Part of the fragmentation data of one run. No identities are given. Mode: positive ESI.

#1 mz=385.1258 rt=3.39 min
mz,rel. int.
385.1262,100
353.0998,1
213.0525,34
212.0447,11
195.0626,3
185.0216,3

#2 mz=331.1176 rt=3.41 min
mz,rel. int.
331.1178,100
289.1064,3
191.0704,46
190.0626,2
189.0548,2
175.0392,8
173.0603,2
163.0390,4
161.0599,5
149.0599,9
148.0520,1
146.0723,1
145.0648,1
57.0708,17

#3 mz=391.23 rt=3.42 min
mz,rel. int.
327.2170,8
309.2059,9
295.1894,2
279.1589,3
277.1804,3
235.1694,3
167.0340,15
149.0235,100
121.0287,4
113.1331,3
71.0863,17
57.0708,9

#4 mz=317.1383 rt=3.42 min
mz,rel. int.
317.1392,100
245.1539,6
233.0811,6
191.0703,15
179.0704,25
173.0599,35
161.0599,22
160.0520,7
149.0602,4
146.0727,8
145.0648,3
83.0498,4
69.0707,5
57.0708,13

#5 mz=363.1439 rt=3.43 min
mz,rel. int.
363.1428,6
345.1337,34
331.1179,22
317.1386,88
261.0759,15
201.0553,8
191.0703,59
175.0393,8
173.0598,100
161.0599,18
149.0598,17
145.0647,16
115.0549,9
57.0708,16

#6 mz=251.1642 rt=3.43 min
mz,rel. int.
251.1643,100
233.1537,18
221.1538,10
209.1174,10
197.1172,5
193.1227,4
191.1067,11
179.1069,4
169.0857,3
163.1118,4
149.0960,4
135.1171,10
107.0860,11
93.0705,3

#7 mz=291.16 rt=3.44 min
mz,rel. int.
291.1591,100
273.1486,17
245.1536,38
231.1375,5
189.0910,63
188.0833,5
174.0675,12
161.0964,5
160.0878,3
159.0803,5
146.0726,4
145.0647,6
133.1013,2
57.0707,21

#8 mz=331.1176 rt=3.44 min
mz,rel. int.
331.1176,100
289.1065,3
288.0985,1
191.0703,44
190.0631,2
189.0542,1
175.0390,9
173.0598,2
163.0389,4
161.0599,5
149.0596,9
146.0725,2
145.0648,1
57.0707,16

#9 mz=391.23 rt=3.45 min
mz,rel. int.
327.2168,10
309.2063,12
295.1901,5
279.1593,5
277.1809,3
235.1689,5
167.0340,17
149.0235,100
121.0287,4
113.1329,3
71.0863,17
65.9623,2
57.0708,10

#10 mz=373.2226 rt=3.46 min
mz,rel. int.
327.2168,41
309.2061,100
295.1908,27
291.1960,11
277.1801,26
259.1698,12
235.1692,34
189.1638,13
137.0599,9
119.0859,11
95.0861,12
81.0705,12
69.0707,12
67.0551,9

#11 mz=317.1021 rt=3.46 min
mz,rel. int.
317.1020,100
245.1537,10
233.0815,8
191.0703,54
179.0705,8
175.0390,10
173.0599,31
161.0598,24
160.0523,6
159.0806,7
149.0599,13
146.0729,9
71.0500,6
57.0708,16

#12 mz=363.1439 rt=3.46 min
mz,rel. int.
363.1432,9
345.1336,34
331.1179,22
317.1386,89
261.0761,21
205.0858,18
191.0703,65
175.0386,9
173.0599,100
163.0754,13
161.0597,18
149.0597,28
145.0651,17
57.0708,19

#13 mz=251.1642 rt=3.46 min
mz,rel. int.
251.1643,100
233.1538,17
221.1538,11
209.1174,11
197.1173,4
193.1224,5
191.1069,10
169.0861,3
163.1121,4
149.0961,4
135.1171,7
111.0809,3
107.0861,9
93.0705,3

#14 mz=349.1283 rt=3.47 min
mz,rel. int.
349.1283,47
331.1176,7
207.0652,6
191.0704,100
190.0624,6
189.0548,12
175.0391,9
163.0390,9
161.0599,15
149.0599,24
148.0520,6
121.0648,3
119.0495,4
57.0708,3

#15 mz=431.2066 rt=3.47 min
mz,rel. int.
431.2061,12
333.1331,12
261.1491,4
249.1486,35
183.0652,3
163.0754,12
151.0755,100
139.0390,13
133.0649,2
123.0808,5
111.0809,12
98.9846,5
95.0498,6
67.0550,5

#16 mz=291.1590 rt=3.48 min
mz,rel. int.
291.1591,100
273.1486,14
245.1537,31
189.0911,54
188.0832,5
174.0676,10
161.0959,4
160.0886,3
159.0807,5
151.0755,51
146.0726,4
145.0652,5
121.0649,10
57.0708,16

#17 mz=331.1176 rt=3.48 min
mz,rel. int.
331.1178,100
289.1079,2
191.0704,44
190.0625,3
189.0548,1
175.0391,9
173.0600,2
163.0390,5
161.0599,6
149.0599,9
146.0729,1
145.0647,2
65.9191,1
57.0708,18

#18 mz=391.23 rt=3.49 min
mz,rel. int.
327.2164,4
309.2057,5
279.1587,4
235.1692,2
167.0339,16
149.0234,100
121.0286,4
113.1327,3
71.0863,16
57.0708,10

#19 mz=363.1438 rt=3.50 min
mz,rel. int.
363.1429,10
345.1332,33
331.1171,22
317.1384,100
261.0757,23
205.0861,11
191.0703,66
175.0388,8
174.0680,8
173.0598,98
161.0598,19
149.0599,22
145.0648,19
57.0708,19

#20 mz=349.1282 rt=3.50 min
mz,rel. int.
349.1284,46
331.1179,8
207.0654,5
191.0704,100
190.0627,5
189.0549,12
175.0392,8
163.0391,9
161.0598,13
149.0599,25
148.0519,5
119.0495,3
57.0706,2

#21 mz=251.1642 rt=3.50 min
mz,rel. int.
251.1643,100
233.1537,19
221.1537,12
209.1173,12
197.1175,5
193.1227,5
191.1069,10
179.1064,4
163.1119,5
149.0964,5
135.1170,11
107.0860,11
95.0861,3
93.0705,4

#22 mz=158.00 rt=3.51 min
mz,rel. int.
158.0030,3
148.0185,3
139.0184,5
125.0027,100
106.9924,27
102.0918,4
97.0081,49
78.9977,14
65.9490,2

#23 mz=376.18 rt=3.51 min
mz,rel. int.
358.2953,37
340.2853,9
331.1176,100
298.2749,7
280.2632,12
191.0702,19
175.0390,6
163.0391,2
102.0556,5
81.0704,4
69.0706,3
67.0550,4
60.0453,18
57.0708,9

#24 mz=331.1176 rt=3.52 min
mz,rel. int.
331.1176,100
289.1078,2
288.0989,1
191.0703,45
190.0621,3
175.0753,1
175.0391,9
173.0595,2
163.0390,6
161.0598,5
149.0598,9
146.0726,1
145.0649,2
57.0708,19

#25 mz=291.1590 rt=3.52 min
mz,rel. int.
291.1591,75
273.1488,11
245.1537,27
231.1380,3
189.0911,47
188.0831,4
174.0675,10
161.0967,3
159.0808,3
151.0754,100
146.0728,4
145.0649,4
121.0651,19
57.0708,14

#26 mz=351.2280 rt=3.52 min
mz,rel. int.
351.2273,59
309.2175,19
263.2117,16
220.1331,58
192.1383,100
150.1278,50
150.0909,3
136.0757,33
124.0760,7
108.0812,16
94.0657,46
82.0658,6
69.0707,8
65.9193,5

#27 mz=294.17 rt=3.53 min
mz,rel. int.
294.1701,46
248.1646,100
234.1490,39
188.1433,24
132.0809,12
121.0651,9
120.0811,12
119.0733,6
105.0704,27
103.0545,4
91.0548,4
86.0969,4
69.0708,7

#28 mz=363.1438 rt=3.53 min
mz,rel. int.
363.1424,14
345.1338,36
331.1182,22
317.1383,100
261.0756,22
191.0704,70
175.0394,11
174.0679,9
173.0598,100
161.0598,20
149.0599,30
145.0648,17
115.0544,10
57.0708,22

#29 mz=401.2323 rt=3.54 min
mz,rel. int.
401.2328,42
303.1591,100
285.1486,11
213.0913,3
201.0915,4
200.0832,13
175.0753,7
172.0883,8
161.0598,10
160.0519,4
57.0702,3

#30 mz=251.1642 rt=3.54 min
mz,rel. int.
251.1641,100
233.1538,18
221.1535,10
209.1171,11
197.1169,4
193.1225,4
191.1066,8
163.1120,5
155.0701,4
149.0961,4
135.1167,8
111.0808,6
107.0860,12
93.0707,4

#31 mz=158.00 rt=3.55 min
mz,rel. int.
158.0026,2
148.0185,3
139.0182,5
125.0028,100
106.9924,27
102.0919,3
97.0081,50
78.9977,14

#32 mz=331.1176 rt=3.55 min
mz,rel. int.
331.1176,100
289.1064,2
247.0603,18
203.0702,8
191.0703,40
190.0622,2
175.0755,7
175.0390,9
163.0389,4
161.0598,5
149.0599,8
146.0723,2
119.0859,2
57.0708,18

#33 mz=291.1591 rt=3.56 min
mz,rel. int.
291.1591,100
273.1485,15
245.1538,35
231.1378,5
189.0911,55
188.0834,4
174.0678,11
161.0962,5
159.0805,5
151.0755,43
146.0725,5
145.0650,6
121.0649,9
57.0708,15

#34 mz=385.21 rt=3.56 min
mz,rel. int.
385.2119,58
343.2016,16
297.1961,12
254.1177,51
226.1226,100
220.1330,5
213.0522,8
212.0441,6
192.1382,9
184.1122,66
182.0962,11
169.0887,6
91.0548,28
66.0398,4

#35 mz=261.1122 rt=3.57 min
mz,rel. int.
261.1121,54
181.0495,18
163.0389,100
135.0442,2
107.0496,5
99.0809,17
79.0548,2

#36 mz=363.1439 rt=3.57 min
mz,rel. int.
363.1438,18
345.1335,21
331.1174,6
317.1385,27
191.0704,100
190.0622,6
175.0391,11
174.0677,11
173.0599,31
161.0598,9
159.0441,7
149.0598,31
145.0650,8
57.0708,7

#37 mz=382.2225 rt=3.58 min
mz,rel. int.
382.2235,28
364.2119,40
350.1964,23
188.0923,9
177.1271,7
149.1326,100
126.0552,88
121.1012,7
112.0397,7
107.0860,20
93.0704,22
81.0706,34
79.0548,11
67.0551,6

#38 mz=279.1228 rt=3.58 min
mz,rel. int.
279.1237,4
261.1123,83
219.0573,7
181.0496,59
167.0340,4
163.0390,100
149.0235,60
121.0288,4
109.1014,8
99.0810,17
95.0861,14
81.0704,11
67.0550,10
57.0708,8

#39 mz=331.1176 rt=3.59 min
mz,rel. int.
331.1176,100
289.1067,3
247.0601,25
203.0702,10
191.0703,46
190.0624,4
175.0754,10
175.0392,9
163.0387,4
161.0596,6
149.0599,10
119.0858,3
91.0550,2
57.0708,18

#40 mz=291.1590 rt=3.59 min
mz,rel. int.
291.1591,100
273.1491,17
245.1537,39
235.0051,6
231.1378,6
189.0911,87
174.0676,12
161.0965,7
160.0882,5
159.0807,6
151.0755,34
145.0645,7
121.0647,6
57.0708,23

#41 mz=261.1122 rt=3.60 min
mz,rel. int.
261.1123,57
219.1384,2
181.0497,18
163.0390,100
145.0286,3
135.0441,2
107.0495,6
99.0809,17
79.0548,3
66.0401,4

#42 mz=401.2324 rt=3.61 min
mz,rel. int.
401.2331,44
303.1594,100
285.1489,10
213.0907,2
201.0907,3
200.0835,12
175.0756,6
172.0888,7
161.0598,8
160.0526,4
57.0702,2

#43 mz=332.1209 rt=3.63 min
mz,rel. int.
332.1214,100
290.1116,2
192.0739,24
191.0704,19
176.0428,4
175.0393,4
164.0432,2
163.0396,2
162.0630,2
161.0603,2
150.0633,4
149.0603,4
58.0742,4
57.0708,13

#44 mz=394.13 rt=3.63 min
mz,rel. int.
353.1001,100
348.1387,2
325.1049,12
309.1100,2
297.1102,5
283.0935,4
213.0524,14
212.0447,28

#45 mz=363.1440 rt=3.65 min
mz,rel. int.
363.1442,89
331.1179,16
303.1235,9
221.0810,11
205.0501,8
191.0706,100
189.0550,55
175.0395,8
173.0598,9
163.0392,22
162.0675,8
161.0600,39
149.0601,26
57.0708,9

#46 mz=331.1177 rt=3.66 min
mz,rel. int.
331.1180,100
289.1082,2
191.0705,48
190.0623,4
175.0392,6
173.0602,1
163.0393,4
161.0597,4
149.0601,6
57.0708,18

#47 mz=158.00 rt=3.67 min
mz,rel. int.
158.0030,3
148.0188,3
139.0183,4
125.0029,100
106.9925,27
102.0919,3
97.0082,47
78.9978,16

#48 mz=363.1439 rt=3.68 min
mz,rel. int.
363.1444,77
331.1174,14
303.1227,9
221.0812,10
205.0496,8
191.0706,100
189.0549,44
173.0601,10
163.0390,15
162.0674,7
161.0599,31
149.0600,24
133.0655,8
57.0708,8

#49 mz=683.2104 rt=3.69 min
mz,rel. int.
353.2288,9
353.1000,100
325.1051,8
297.1101,4
283.0953,2
213.0526,11
212.0446,18

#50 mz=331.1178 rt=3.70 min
mz,rel. int.
331.1178,100
289.1077,2
191.0704,37
190.0633,2
175.0392,9
173.0600,1
163.0390,5
161.0599,5
149.0599,10
146.0730,2
145.0649,2
57.0708,18

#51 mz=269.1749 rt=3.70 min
mz,rel. int.
269.1752,3
251.1643,18
191.1067,3
185.1175,14
167.1066,5
165.1274,3
153.0911,36
149.0962,3
125.0966,3
111.0809,100
107.0860,3
97.1017,4
93.0706,4
69.0343,18

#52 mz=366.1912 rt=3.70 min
mz,rel. int.
348.1805,78
330.1706,75
202.0715,15
175.1120,100
158.0815,37
149.1333,18
147.1173,32
144.0662,23
133.1016,18
119.0859,13
116.0711,33
105.0706,41
91.0551,19
70.0659,25

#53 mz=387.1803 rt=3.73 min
mz,rel. int.
387.1807,7
289.1075,19
261.1478,3
249.1488,33
163.0755,12
151.0756,100
139.0392,17
123.0810,4
111.0810,16
105.0703,2
85.0292,2

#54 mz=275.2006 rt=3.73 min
mz,rel. int.
275.2009,100
257.1903,10
173.1328,12
159.1170,10
147.1171,13
133.1014,16
131.0858,9
119.0859,24
105.0705,21
95.0863,10
93.0706,9
91.0549,31
81.0707,13
67.0551,13

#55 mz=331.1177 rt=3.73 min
mz,rel. int.
331.1180,100
289.1078,2
191.0706,28
190.0625,1
175.0394,10
173.0602,2
163.0391,6
161.0598,4
149.0600,10
148.0523,1
146.0730,2
145.0648,1
57.0708,16

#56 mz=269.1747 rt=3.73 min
mz,rel. int.
269.1752,2
251.1643,14
191.1069,2
185.1175,20
167.1072,5
165.1279,4
153.0912,40
149.0964,4
125.0964,4
111.0810,100
99.0810,3
97.1019,5
69.0344,18
65.9727,3

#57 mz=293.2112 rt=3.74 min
mz,rel. int.
293.2114,40
275.2007,100
239.1798,32
173.1328,32
143.0704,30
135.1171,77
133.1014,41
107.0862,30
105.0705,33
95.0862,30
93.0705,60
91.0548,31
79.0550,44
69.0707,41

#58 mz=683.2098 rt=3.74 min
mz,rel. int.
353.2290,4
353.0998,100
325.1037,8
311.0890,2
297.1100,2
213.0513,10
212.0446,20
65.9520,7
65.9482,4

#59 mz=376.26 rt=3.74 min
mz,rel. int.
376.2597,100
331.1179,85
302.1868,5
293.1855,3
275.1754,3
218.1295,2
209.1287,4
191.0704,18
175.0394,4
163.0385,3
149.0597,4
126.0549,2
125.0709,3
57.0708,24

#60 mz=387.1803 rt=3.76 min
mz,rel. int.
387.1792,7
309.2061,2
289.1070,16
261.1485,3
249.1488,32
163.0754,12
151.0755,100
139.0391,16
123.0812,4
111.0809,16
105.0701,2

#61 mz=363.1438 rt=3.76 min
mz,rel. int.
363.1441,64
345.1330,11
331.1177,9
317.1378,6
191.0704,100
190.0624,6
189.0548,28
175.0393,11
174.0672,5
173.0597,12
163.0388,9
161.0598,23
149.0599,30
57.0708,8

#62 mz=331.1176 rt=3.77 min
mz,rel. int.
331.1178,100
289.1078,2
288.0994,1
191.0704,36
190.0626,3
175.0390,8
173.0592,2
163.0390,6
161.0599,4
149.0598,7
146.0729,2
145.0650,1
57.0708,16

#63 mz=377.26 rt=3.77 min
mz,rel. int.
377.2631,100
332.1214,34
331.1180,4
303.1898,4
294.1912,2
276.1800,2
210.1320,2
209.1284,1
192.0739,5
191.0702,4
126.0551,2
125.0712,2
58.0741,4
57.0708,16

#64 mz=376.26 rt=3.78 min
mz,rel. int.
376.2598,100
331.1178,54
302.1866,4
293.1861,3
292.2020,2
275.1758,3
209.1285,4
191.0704,14
175.0389,3
161.0603,1
149.0598,3
126.0553,2
125.0712,3
57.0708,22

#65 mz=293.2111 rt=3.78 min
mz,rel. int.
293.2124,58
275.2007,100
257.1902,29
151.1118,28
135.1171,63
133.1015,33
121.1016,38
105.0705,40
93.0705,61
91.0547,35
81.0707,32
79.0550,51
69.0707,34
67.0551,32

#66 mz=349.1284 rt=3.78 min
mz,rel. int.
349.1282,100
331.1179,39
207.0653,17
191.0705,37
190.0622,2
189.0549,61
163.0386,5
161.0599,48
149.0602,11
148.0521,2
133.0649,2
119.0495,4
105.0703,5
57.0707,2

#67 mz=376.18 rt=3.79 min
mz,rel. int.
331.1178,100
302.1862,5
293.1869,4
275.1755,3
209.1286,4
191.0704,22
175.0390,4
163.0387,3
161.0597,3
149.0599,5
126.0554,4
125.0708,3
66.0324,4
57.0708,30

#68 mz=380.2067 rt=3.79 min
mz,rel. int.
380.2071,31
204.0869,13
177.1274,7
149.1327,100
142.0501,4
124.0397,9
121.1016,5
107.0860,13
95.0861,3
93.0705,14
81.0706,24
79.0550,7
69.0706,4
67.0551,6

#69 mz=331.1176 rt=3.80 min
mz,rel. int.
331.1177,100
289.1073,2
191.0704,40
190.0623,2
189.0544,1
175.0392,7
173.0598,2
163.0394,4
161.0597,4
149.0598,7
146.0724,1
145.0647,1
57.0708,17

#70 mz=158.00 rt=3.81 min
mz,rel. int.
158.0033,3
148.0185,3
139.0183,5
125.0028,100
106.9924,28
102.0919,3
97.0081,48
78.9977,14

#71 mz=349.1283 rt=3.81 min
mz,rel. int.
349.1284,100
331.1177,31
207.0654,12
191.0705,11
190.0624,2
189.0547,63
165.0549,2
163.0393,4
161.0598,43
149.0598,4
147.0442,2
133.0650,2
119.0493,3
105.0705,3

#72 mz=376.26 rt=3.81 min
mz,rel. int.
376.2597,67
331.1179,100
302.1863,3
209.1284,2
191.0703,21
175.0387,5
163.0389,2
161.0593,2
149.0598,5
57.0708,17

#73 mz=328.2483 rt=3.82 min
mz,rel. int.
328.2485,100
251.2004,8
205.1956,13
156.1381,12
139.1122,11
135.1169,7
121.1015,11
114.1282,51
95.0860,9
93.0704,7
81.0706,9
79.0549,7
69.0708,12
60.0451,8

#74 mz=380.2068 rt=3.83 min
mz,rel. int.
380.2068,28
204.0868,13
177.1276,7
149.1326,100
142.0499,4
124.0398,8
121.1012,3
107.0860,13
95.0860,4
93.0705,15
81.0706,22
79.0549,8
67.0550,6

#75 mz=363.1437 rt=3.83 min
mz,rel. int.
363.1436,38
345.1331,3
331.1195,6
317.1380,3
303.1228,3
221.0801,5
191.0703,100
189.0548,13
175.0389,4
173.0595,7
163.0388,7
161.0598,11
149.0599,28
57.0708,6

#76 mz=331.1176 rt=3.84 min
mz,rel. int.
331.1178,100
289.1060,3
288.0994,1
191.0704,39
190.0632,2
189.0547,2
175.0392,8
173.0595,2
163.0392,4
161.0601,4
149.0600,7
146.0728,1
145.0646,1
57.0708,17

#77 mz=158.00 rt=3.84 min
mz,rel. int.
158.0026,3
148.0186,4
139.0184,5
125.0028,100
106.9924,28
102.0917,2
97.0081,47
78.9977,15

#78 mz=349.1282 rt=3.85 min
mz,rel. int.
349.1286,100
331.1176,27
207.0651,8
191.0703,8
189.0548,55
175.0394,2
164.0471,2
163.0391,3
161.0598,43
149.0598,3
147.0442,2
133.0649,2
119.0496,2
105.0703,4

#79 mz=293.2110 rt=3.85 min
mz,rel. int.
293.2115,79
275.2009,100
175.0968,49
163.1120,31
121.1015,82
111.0809,36
95.0862,31
93.0705,52
83.0863,72
81.0706,39
79.0550,58
69.0707,34
67.0551,37
55.0552,45

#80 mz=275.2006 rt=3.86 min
mz,rel. int.
275.2007,100
257.1899,9
159.1169,11
147.1169,13
145.1013,9
133.1013,12
119.0859,20
105.0704,25
95.0861,8
93.0705,10
91.0548,21
81.0706,11
79.0550,10
67.0550,11

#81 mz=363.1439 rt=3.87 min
mz,rel. int.
363.1440,35
331.1185,4
317.1380,3
221.0815,3
205.0498,3
191.0704,100
189.0548,11
175.0391,5
173.0597,5
163.0390,5
161.0597,7
149.0599,29
121.0651,4
57.0708,5

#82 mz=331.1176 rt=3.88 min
mz,rel. int.
331.1179,100
289.1081,3
191.0704,46
190.0622,3
189.0548,1
175.0392,10
173.0598,2
163.0391,6
161.0599,5
149.0600,10
146.0728,2
145.0654,1
57.0708,20

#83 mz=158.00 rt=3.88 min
mz,rel. int.
158.0028,3
148.0186,4
139.0184,4
125.0028,100
106.9924,26
102.0919,3
97.0082,50
78.9978,15

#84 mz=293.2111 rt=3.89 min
mz,rel. int.
293.2115,84
275.2007,100
175.0967,58
121.1015,93
111.0808,29
105.0704,29
95.0862,28
93.0705,57
83.0863,80
81.0706,40
79.0550,63
69.0707,33
67.0551,41
55.0552,52

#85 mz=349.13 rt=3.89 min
mz,rel. int.
349.1286,100
331.1178,31
207.0656,11
191.0703,13
189.0547,54
165.0545,2
164.0471,2
163.0392,3
161.0598,41
149.0602,4
147.0440,2
133.0649,2
119.0495,2
105.0704,3

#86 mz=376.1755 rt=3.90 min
mz,rel. int.
331.1179,100
191.0704,23
175.0391,5
161.0597,3
149.0599,7
57.0708,16

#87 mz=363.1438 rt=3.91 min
mz,rel. int.
363.1437,29
331.1186,3
191.0703,100
189.0547,9
175.0391,5
173.0598,4
163.0390,5
161.0598,6
149.0598,25
121.0649,2
57.0708,4

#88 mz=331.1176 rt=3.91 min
mz,rel. int.
331.1178,100
289.1072,2
191.0704,40
190.0628,2
189.0545,1
175.0747,1
175.0391,9
173.0598,1
163.0390,4
161.0601,5
149.0599,9
145.0649,1
117.0700,1
57.0708,19

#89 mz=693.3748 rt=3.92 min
mz,rel. int.
693.3748,68
344.1859,100
300.1962,4
272.0918,3
260.1287,13
245.1047,11
244.0982,4
242.1175,21
216.1024,6
198.0921,4
171.1049,3
57.0707,5

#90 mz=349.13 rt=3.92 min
mz,rel. int.
349.1284,100
331.1178,34
207.0652,13
191.0703,16
189.0548,68
175.0396,2
163.0394,5
161.0599,47
149.0596,3
147.0441,3
133.0651,4
119.0496,2
105.0703,3
57.0707,2

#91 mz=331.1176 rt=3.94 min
mz,rel. int.
331.1179,100
289.1078,2
288.0999,1
191.0704,43
190.0626,3
189.0553,1
175.0391,8
173.0601,2
163.0391,5
161.0601,5
149.0599,8
146.0726,2
145.0650,2
57.0708,18

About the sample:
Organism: Nigrospora oryzae
MS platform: Q Exactive Plus
Preparation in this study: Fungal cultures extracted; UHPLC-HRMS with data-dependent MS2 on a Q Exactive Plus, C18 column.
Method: UHPLC-HRMS ddMS2 C18 Q Exactive Plus
Dataset: environmental fungi dataset 01
